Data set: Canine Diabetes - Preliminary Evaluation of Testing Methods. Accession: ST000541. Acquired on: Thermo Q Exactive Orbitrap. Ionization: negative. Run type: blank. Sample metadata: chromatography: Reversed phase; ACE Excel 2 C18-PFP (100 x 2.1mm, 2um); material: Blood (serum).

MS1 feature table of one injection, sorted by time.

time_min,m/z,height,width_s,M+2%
0.70,712.4991,2.8e5,2,-
0.70,685.5335,2.8e5,2,-
0.70,803.4508,2.6e5,2,-
0.70,540.6422,2.3e5,2,-
0.70,843.4585,1.8e5,2,-
0.70,727.5436,1.2e5,2,-
0.70,891.3867,1.2e5,2,-
0.70,893.3873,1.1e5,1,-
0.70,519.6721,8.6e4,1,-
0.70,983.3359,5.2e4,1,-
0.70,920.3655,3.1e5,2,96
0.70,631.5740,2.5e5,2,-
0.70,400.7383,2.1e5,3,-
0.70,665.5746,1.8e5,2,-
0.70,775.4727,1.7e5,2,-
0.70,563.6075,1.4e5,2,-
0.70,539.6441,1.4e5,2,-
0.70,778.4830,1.3e5,2,-
0.70,829.4135,2.8e5,2,-
0.70,830.4155,2.7e5,2,-
0.70,478.6683,2.3e5,2,-
0.70,535.6283,2.1e5,2,-
0.70,505.6535,2.1e5,2,-
0.70,861.4057,1.9e5,2,-
0.70,536.6268,1.7e5,2,-
0.70,859.3967,1.6e5,2,-
0.70,975.3082,1.4e5,2,-
0.70,977.3126,1.2e5,1,-
0.70,711.5001,2.8e5,2,-
0.70,537.6243,2.3e5,1,-
0.70,713.4988,2.3e5,2,-
0.70,772.4570,2.1e5,2,-
0.70,887.3710,1.5e5,2,-
0.71,597.5827,2.9e5,1,-
0.71,880.3628,2.8e5,1,-
0.71,916.3472,2.7e5,2,91
0.71,530.6129,2.6e5,1,-
0.71,885.3560,2.5e5,1,-
0.71,820.4073,2.3e5,1,-
0.71,762.4474,2.1e5,1,-
0.71,221.0704,1.6e5,1,-
0.71,913.0051,1.4e5,1,-
0.71,703.4906,1.3e5,1,-
0.71,644.5337,1.3e5,1,-
0.71,586.5749,1.1e5,1,-
0.71,472.6542,3.0e5,1,-
0.71,732.4700,2.6e5,1,-
0.71,966.3003,2.4e5,1,-
0.71,471.6564,2.3e5,1,-
0.71,533.6087,2.2e5,1,-
0.71,848.3878,2.2e5,1,-
0.71,672.5144,2.0e5,1,-
0.71,529.6148,1.6e5,1,-
0.71,216.8333,1.5e5,3,-
0.71,879.3632,1.3e5,1,-
0.71,344.8015,9.7e4,1,-
0.71,392.7083,1.8e5,1,-
0.71,510.6205,1.3e5,1,-
0.72,284.8456,1.7e5,2,-
0.72,286.8426,1.7e5,2,-
0.72,148.8565,1.3e5,3,-
0.72,226.8871,1.0e5,1,-
0.72,342.8038,6.0e4,1,-
0.73,178.8587,2.7e5,1,-
0.73,257.8193,1.5e5,1,-
0.73,179.8600,1.5e5,1,-
0.73,134.8947,8.0e4,1,-
0.73,134.9177,6.8e4,2,-
0.73,189.9889,6.3e4,2,-
0.73,168.8364,6.1e4,4,-
0.73,181.8572,6.1e4,1,-
0.73,194.8535,5.9e4,1,-
0.73,127.8701,4.7e4,1,-
0.73,184.8450,3.5e4,1,-
0.73,172.8430,2.6e5,3,-
0.73,177.8599,2.5e5,1,-
0.73,174.8608,2.3e5,1,-
0.73,176.8588,1.9e5,1,-
0.73,148.8914,1.6e5,1,-
0.73,255.8220,1.4e5,1,-
0.73,182.8617,1.0e5,1,-
0.73,182.8559,9.9e4,1,-
0.73,196.8543,8.9e4,1,-
0.73,125.8731,7.6e4,2,-
0.73,169.8339,7.1e4,1,-
0.73,192.8981,6.5e4,1,-
0.73,171.8467,6.4e4,1,-
0.73,166.8564,5.2e4,1,-
0.73,167.8536,5.2e4,1,-
0.73,157.8630,4.8e4,2,-
0.73,262.7839,4.8e4,2,-
0.73,171.8317,4.7e4,1,-
0.73,226.8687,4.6e4,1,-
0.73,173.8431,4.5e4,1,-
0.73,181.8383,4.3e4,1,-
0.73,178.8836,4.2e4,1,-
0.73,186.8419,3.6e4,1,-
0.73,142.9098,3.1e4,1,-
0.73,205.8396,2.6e5,1,-
0.73,207.8366,2.5e5,1,-
